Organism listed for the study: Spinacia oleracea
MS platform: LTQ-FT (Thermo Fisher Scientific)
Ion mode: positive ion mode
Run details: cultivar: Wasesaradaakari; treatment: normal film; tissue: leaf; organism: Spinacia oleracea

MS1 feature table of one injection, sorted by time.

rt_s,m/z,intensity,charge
132,810.416,4.8e5,2
179,810.416,4.0e5,2
195,810.416,4.5e5,2
385,325.113,4.3e5,1
391,417.161,1.7e5,1
391,455.116,1.3e5,1
391,235.165,8.3e4,-
391,593.215,5.7e4,-
393,691.084,1.6e5,-
393,614.298,1.5e5,-
393,552.871,1.2e5,-
393,789.806,1.2e5,-
393,502.610,7.7e4,-
393,460.725,7.4e4,-
393,394.914,6.8e4,-
393,552.879,5.8e4,-
393,502.616,5.3e4,-
393,425.291,4.8e4,-
393,368.587,4.6e4,-
393,345.543,3.4e4,-
393,691.107,3.3e4,-
394,235.165,8.7e5,1
394,614.293,8.7e4,-
394,502.604,7.7e4,-
394,649.399,7.3e4,-
394,394.906,6.5e4,-
394,586.389,6.1e4,-
394,833.314,4.7e4,-
394,368.579,4.5e4,-
396,469.324,2.2e6,1
396,352.244,2.2e6,1
396,586.403,1.5e6,1
396,703.482,7.2e5,1
396,820.561,2.9e5,-
396,691.069,1.3e5,-
396,614.285,1.3e5,-
396,552.863,1.1e5,-
396,789.791,1.0e5,-
396,507.280,1.0e5,-
396,460.719,7.8e4,-
